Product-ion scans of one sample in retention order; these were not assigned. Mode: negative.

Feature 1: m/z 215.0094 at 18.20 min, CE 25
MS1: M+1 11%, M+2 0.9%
215.0093 100
182.8591 1

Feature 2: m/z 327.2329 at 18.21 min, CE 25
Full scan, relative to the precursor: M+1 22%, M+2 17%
327.2281 100
283.2420 75
301.2141 35
75.0075 17
200.2483 14
118.8420 14
246.3007 13

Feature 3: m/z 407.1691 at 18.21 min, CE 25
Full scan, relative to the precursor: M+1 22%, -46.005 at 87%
301.2234 100
112.9844 84
144.9037 46
284.9061 36

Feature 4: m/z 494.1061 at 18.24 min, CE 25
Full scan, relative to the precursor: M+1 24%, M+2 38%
458.1299 100
494.1063 72
456.1315 37
222.8496 21
220.8523 12
227.1461 7
301.2282 7
220.8753 4
458.2020 4

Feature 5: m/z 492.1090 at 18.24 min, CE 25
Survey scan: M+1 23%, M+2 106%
456.1324 100
492.1089 46
220.8524 19
456.0597 3
168.0707 3
144.1469 3
426.3138 3
373.7715 2
240.9380 2

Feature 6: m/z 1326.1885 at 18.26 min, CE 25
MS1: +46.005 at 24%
301.2426 100
301.2033 87
952.7156 54
1106.0132 54
537.9500 52
550.6834 48

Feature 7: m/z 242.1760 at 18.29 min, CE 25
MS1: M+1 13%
242.1758 100
160.8413 20
162.8381 16
225.1484 13
110.9409 6
181.1597 6
190.9850 5
221.8431 5
80.0721 5

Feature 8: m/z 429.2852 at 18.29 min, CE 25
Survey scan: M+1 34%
99.0075 100
429.2825 98
301.2250 58
118.9186 48

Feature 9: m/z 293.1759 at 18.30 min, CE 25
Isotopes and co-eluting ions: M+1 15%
236.1049 100
221.1541 74
293.1778 72
220.1463 20
193.1594 14
208.0639 13
249.1864 10
236.0771 4
96.9585 2
236.1327 2

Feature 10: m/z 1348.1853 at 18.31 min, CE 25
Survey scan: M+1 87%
301.2323 100
584.0649 45
104.3619 40
135.5501 38
98.2708 36
132.9693 34

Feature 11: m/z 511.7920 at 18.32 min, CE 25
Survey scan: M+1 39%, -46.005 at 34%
365.0643 100
82.6215 97
77.9670 95
204.6720 93
206.2752 84

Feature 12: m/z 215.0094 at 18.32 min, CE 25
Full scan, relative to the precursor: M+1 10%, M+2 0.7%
215.0093 100
182.8597 1

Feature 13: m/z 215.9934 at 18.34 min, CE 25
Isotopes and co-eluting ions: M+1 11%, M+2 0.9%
215.9931 100
144.0080 2
157.8624 1
125.8719 1

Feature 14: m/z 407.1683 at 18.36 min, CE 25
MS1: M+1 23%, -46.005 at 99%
112.9842 100
301.1405 53
109.9397 53
89.0517 47
339.1910 46

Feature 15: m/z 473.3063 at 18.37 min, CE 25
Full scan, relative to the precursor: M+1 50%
473.3017 100
230.3420 20
98.2753 15
231.5925 13
84.3341 12
185.9269 11
109.7283 11
81.0359 10

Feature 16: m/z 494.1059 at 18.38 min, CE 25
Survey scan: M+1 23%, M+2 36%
458.1295 100
494.1057 69
456.1328 44
222.8497 19
220.8532 13
227.1383 7
193.9013 4
144.9144 3
109.9296 3
85.9531 3

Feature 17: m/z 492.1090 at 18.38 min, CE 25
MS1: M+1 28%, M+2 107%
456.1321 100
492.1082 41
220.8531 23
456.0584 5
408.7939 3
456.2434 2
159.8453 2
335.6714 2

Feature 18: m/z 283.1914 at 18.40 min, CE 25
265.1808 100
239.2005 63
240.8694 53

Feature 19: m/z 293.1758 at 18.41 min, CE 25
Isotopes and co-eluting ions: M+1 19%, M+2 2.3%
236.1049 100
293.1779 84
221.1543 76
220.1463 19
193.1591 17
208.0646 15
249.1852 8
221.1291 3
192.1141 2
236.0844 2

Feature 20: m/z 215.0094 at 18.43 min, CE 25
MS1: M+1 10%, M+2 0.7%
215.0093 100
182.8590 1

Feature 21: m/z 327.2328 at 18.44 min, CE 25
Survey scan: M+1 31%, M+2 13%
327.2288 100
283.2427 50
75.0075 28
301.2128 27
187.9497 13

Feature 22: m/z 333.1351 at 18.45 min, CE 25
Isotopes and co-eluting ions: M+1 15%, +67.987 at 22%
265.1477 100
229.2634 11
233.8723 7

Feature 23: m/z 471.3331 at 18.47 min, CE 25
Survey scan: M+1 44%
471.3379 100
113.0234 91
94.9190 82
255.2335 80
428.9776 70

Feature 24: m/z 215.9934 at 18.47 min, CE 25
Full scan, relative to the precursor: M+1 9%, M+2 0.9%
215.9931 100
144.0083 2
157.8619 1
125.8720 1

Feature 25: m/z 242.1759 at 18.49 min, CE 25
242.1756 100
160.8415 39
162.8383 31
225.1498 19
227.0454 15
181.1582 7
221.8431 6
165.9181 5
155.1136 5

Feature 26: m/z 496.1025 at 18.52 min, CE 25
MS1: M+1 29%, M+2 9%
458.1296 100
496.1042 80
460.1259 58
222.8496 28
224.8476 10
128.0707 10
200.0601 10
110.9461 10
127.9069 9
144.9726 9

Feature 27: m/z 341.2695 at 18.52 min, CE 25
75.0075 100
297.2432 53
283.2639 36
281.0852 32
239.0403 32
341.2704 25
158.9746 18
115.9194 17

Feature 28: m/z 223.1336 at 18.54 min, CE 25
223.1334 100
162.8925 98
176.8362 72
161.8848 58
190.8884 54
179.1068 41
146.8975 35
181.1228 32
164.8352 16
137.0231 14

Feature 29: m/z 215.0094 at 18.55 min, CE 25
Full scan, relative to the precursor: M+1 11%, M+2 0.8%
215.0093 100
182.8590 1

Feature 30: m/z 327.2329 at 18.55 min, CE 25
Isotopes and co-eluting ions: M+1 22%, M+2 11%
327.2294 100
283.2438 67
301.2117 42
75.0074 27
168.9076 15

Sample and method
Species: Mus musculus
Acquired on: Thermo Q Exactive Plus Orbitrap
Method: negative mode, reversed phase C18
Treatment: 24 h fasting, no NAC
Genotype: wild type
Material: liver
Sample: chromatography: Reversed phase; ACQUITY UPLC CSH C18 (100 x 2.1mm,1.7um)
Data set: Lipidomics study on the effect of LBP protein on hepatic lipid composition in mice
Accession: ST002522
